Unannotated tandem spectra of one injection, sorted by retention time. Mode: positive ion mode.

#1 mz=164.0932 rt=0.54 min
>60% at m/z 164.0934.
5-25% at m/z 154.1148; 141.1196; 136.0970; 116.9981.
<5% at m/z 134.0209; 133.0690; 132.0443; 125.0683; 123.0397; 122.0251; 121.0653; 103.0431; 98.9889; 98.0971.

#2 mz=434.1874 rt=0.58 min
>60% at m/z 434.1894.
5-25% at m/z 169.1007.
<5% at m/z 432.2004; 417.1831; 392.1810; 389.1974; 350.1737; 323.1584; 290.1345; 281.1216; 257.1916; 237.1943; 235.0565; 232.1114; 215.1878; 203.1832; 203.0665; 200.0889; 199.1475; 134.0354; 132.0639; 129.1365.

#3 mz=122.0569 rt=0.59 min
>60% at m/z 122.0565.
<5% at m/z 103.0526; 98.0533; 95.0495; 93.0687; 86.0938.

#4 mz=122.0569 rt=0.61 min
>60% at m/z 122.0569.
<5% at m/z 120.0740; 106.0753; 106.0609; 104.0559; 95.0480; 93.0700; 91.0547; 78.0335.

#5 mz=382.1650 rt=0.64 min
>60% at m/z 283.0977; 202.0381.
25-60% at m/z 301.1077; 220.0492; 184.0273.
5-25% at m/z 302.1143; 284.1051; 221.0509; 174.0444; 156.0369.
<5% at m/z 336.1602; 203.0458; 192.0515; 157.0351; 152.0511; 138.0253.

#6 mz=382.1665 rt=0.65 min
>60% at m/z 283.0966; 220.0489; 202.0385.
25-60% at m/z 301.1076; 184.0292.
5-25% at m/z 302.1092; 284.1055; 221.0540; 203.0455; 174.0431; 156.0335; 138.0237.
<5% at m/z 202.0852; 192.0540; 175.1836; 120.0767.

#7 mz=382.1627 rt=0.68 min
>60% at m/z 301.1061; 283.0965; 220.0483; 202.0378.
25-60% at m/z 184.0301.
5-25% at m/z 382.1674; 380.1918; 302.1128; 284.0973; 283.0519; 269.1233; 242.7794; 221.0519; 174.0438; 166.0845; 156.0341; 132.0697.
<5% at m/z 337.1567; 204.0156; 203.0469; 137.0331; 125.0659.

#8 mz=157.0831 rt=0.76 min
>60% at m/z 157.0827.
5-25% at m/z 155.0320; 135.0399; 124.0840; 115.9543; 112.0793; 110.0702; 97.0073; 79.0204.

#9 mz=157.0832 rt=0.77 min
>60% at m/z 157.0807.
5-25% at m/z 142.9840; 134.0583; 125.0039; 115.9645; 112.0714; 110.0614; 106.9894; 106.0518; 86.0955; 84.0829.

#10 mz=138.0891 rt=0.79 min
>60% at m/z 138.0919.
5-25% at m/z 135.0480; 126.9698; 126.0442; 114.9795.
<5% at m/z 121.0644; 117.0382; 115.9682; 113.0362; 108.0841; 107.0316.

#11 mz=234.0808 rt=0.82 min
>60% at m/z 232.0813; 225.1106; 207.0494; 197.0788; 164.0759; 130.0653; 128.1113; 90.0568; 79.0188.
25-60% at m/z 234.0828; 232.1163; 218.0908; 215.1356; 196.1241; 192.0317; 187.1377; 187.1101; 180.9950; 172.9450; 152.9878; 112.0410; 91.0544.

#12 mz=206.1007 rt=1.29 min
>60% at m/z 188.0690; 146.0595.
25-60% at m/z 118.0640.
5-25% at m/z 189.0789; 170.0592; 159.0694; 156.0192; 149.1335; 144.0788; 142.9647; 129.8664.
<5% at m/z 182.1196; 165.0728; 160.0845; 148.0722; 145.9622; 131.0013.

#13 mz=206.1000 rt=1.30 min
>60% at m/z 188.0699.
25-60% at m/z 146.0587.
5-25% at m/z 189.0732; 159.0929; 144.0822; 132.0786; 118.0660.
<5% at m/z 188.0358; 170.0584.

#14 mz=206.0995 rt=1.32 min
>60% at m/z 188.0695.
5-25% at m/z 189.0719; 159.0938; 146.0606; 144.0794; 143.0730; 132.0795; 118.0641.
<5% at m/z 187.0398; 170.0614; 160.0730; 130.0626; 115.0544.

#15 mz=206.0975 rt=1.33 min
>60% at m/z 188.0695.
5-25% at m/z 189.0728; 146.0586; 144.0806.
<5% at m/z 159.0887; 132.0829; 118.0648.

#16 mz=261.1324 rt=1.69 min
>60% at m/z 261.1312.
5-25% at m/z 132.1010; 86.0951.
<5% at m/z 259.1240; 254.0911; 245.1316; 245.0985; 244.1222; 244.0893; 236.9738; 203.0762; 202.0150; 198.1103; 172.0738; 133.1170; 132.0794; 130.0469; 128.0687; 114.9216; 87.1030; 84.0780; 84.0442.

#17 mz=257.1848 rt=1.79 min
>60% at m/z 239.1478.
5-25% at m/z 240.1517; 133.0853; 89.0586.
<5% at m/z 177.1104.

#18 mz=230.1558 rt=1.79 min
>60% at m/z 116.0690.
25-60% at m/z 86.0948.
5-25% at m/z 230.1534; 211.1047; 141.1012.
<5% at m/z 212.1266; 169.0921; 87.0998.

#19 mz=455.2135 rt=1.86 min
>60% at m/z 437.1985; 322.1407; 223.0711.
25-60% at m/z 294.1456; 195.0768.
5-25% at m/z 455.2112; 453.1969; 438.2048; 408.2231; 340.1510; 325.1487; 323.1386; 322.0988; 254.1179; 224.0733; 196.0797; 173.0909; 167.0559; 166.0503; 161.0684; 149.0719; 116.0699.

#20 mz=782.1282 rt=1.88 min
>60% at m/z 161.1078; 144.0802.
5-25% at m/z 701.0560; 652.2775; 639.2797; 638.1614; 622.0568; 622.0138; 520.2038; 520.0416; 517.0107; 497.0847; 492.0409; 461.0842; 400.1240; 397.1717; 322.1946; 305.1185; 259.1237; 258.1614; 223.0771; 145.0817.

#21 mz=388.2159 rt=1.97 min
>60% at m/z 239.1486.
5-25% at m/z 386.2001; 386.1207; 372.1620; 369.2012; 333.1570; 329.1731; 287.1475; 286.1313; 279.1021; 272.1647; 241.1456; 229.1536; 227.1140; 179.0792; 175.0885; 167.0876; 165.1124; 160.0646; 139.0867; 116.0677; 89.0575.

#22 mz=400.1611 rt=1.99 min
>60% at m/z 400.1596.
25-60% at m/z 235.0829; 190.0634.
5-25% at m/z 398.2082; 369.7963; 366.9907; 366.1375; 347.0005; 307.0845; 285.1705; 279.1201; 218.0623; 217.0699; 207.0906; 195.0547; 183.0742; 179.0880; 175.0820; 173.0924; 171.0695; 147.0802; 86.0973.

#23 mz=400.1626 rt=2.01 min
>60% at m/z 400.1618.
25-60% at m/z 235.0815.
5-25% at m/z 398.1841; 383.1524; 354.1726; 344.1260; 328.1317; 286.1436; 272.1582; 253.1199; 236.0816; 229.1572; 190.0612; 173.0900; 165.0762; 155.0805; 97.0313.
<5% at m/z 398.1380; 368.2132; 270.1499; 270.0995; 254.2553.

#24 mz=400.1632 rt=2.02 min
>60% at m/z 400.1614; 235.0830.
25-60% at m/z 190.0566; 173.0888.
5-25% at m/z 392.2049; 383.1503; 363.1311; 308.0933; 270.0740; 268.1317; 245.0919; 217.0786; 207.0878; 202.1351; 189.0774; 171.1193; 165.0770; 162.0635; 140.0831; 135.0777; 119.0491; 105.0695.

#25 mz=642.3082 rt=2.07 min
>60% at m/z 642.3079.
5-25% at m/z 640.2864; 639.2946; 624.2598; 622.1881; 590.3304; 527.2739; 518.2137; 470.2439; 454.2338; 426.2019; 398.2043; 383.1840; 341.1848; 332.1234; 323.1696; 274.1383; 268.1291; 254.1852; 208.1101; 196.1045; 185.0570.

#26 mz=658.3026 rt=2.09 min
>60% at m/z 658.3052.
25-60% at m/z 171.0746.
5-25% at m/z 654.7885; 540.2931; 527.2255; 524.2394; 499.2531; 425.1819; 424.2164; 422.6533; 414.1655; 396.2228; 357.1362; 312.1494; 245.0810; 244.1250; 242.1145; 232.0875; 139.0366; 132.0602; 86.0592; 85.0204.

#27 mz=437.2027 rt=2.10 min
>60% at m/z 322.1376; 223.0724; 195.0739.
25-60% at m/z 294.1489; 116.0689.
5-25% at m/z 437.2073; 421.1782; 400.1636; 339.1992; 339.1807; 332.2246; 324.1460; 292.1156; 292.0510; 260.1479; 224.0744; 215.1342; 213.0742; 136.0714; 120.0792; 110.0698; 86.0918.

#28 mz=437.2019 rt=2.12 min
>60% at m/z 322.1358; 223.0714.
25-60% at m/z 294.1468; 195.0739; 116.0689.
5-25% at m/z 419.2051; 411.1417; 375.1898; 361.2093; 340.6896; 327.2035; 323.1423; 314.1207; 293.6767; 277.1040; 274.1088; 270.1654; 224.0072; 199.1149; 188.0693; 167.0790; 166.0500.

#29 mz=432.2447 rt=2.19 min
>60% at m/z 283.1748.
5-25% at m/z 430.2258; 430.1410; 415.2240; 408.0692; 341.1849; 306.1455; 284.1866; 177.1138; 133.0847; 89.0583; 86.0932.
<5% at m/z 430.6797; 345.2628; 316.1231; 315.1135; 277.0820; 255.0625; 229.1518; 189.0802; 174.1369; 167.0427.

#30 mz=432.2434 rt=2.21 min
>60% at m/z 283.1747.
5-25% at m/z 432.2437; 430.2681; 417.1833; 410.6834; 334.8842; 284.1757; 237.1030; 230.1077; 229.1514; 191.0842; 181.0867; 177.1111; 136.0750; 133.0847; 133.0650; 132.0598; 116.0692; 111.0842; 89.0583; 86.0953; 84.0432.

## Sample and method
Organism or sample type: Homo sapiens
Acquired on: maXis
Study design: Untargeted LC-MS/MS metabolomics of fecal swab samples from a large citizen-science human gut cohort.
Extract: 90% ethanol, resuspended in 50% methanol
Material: feces
Data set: AmericanGut3K dataset
Keywords: Fecal
Repository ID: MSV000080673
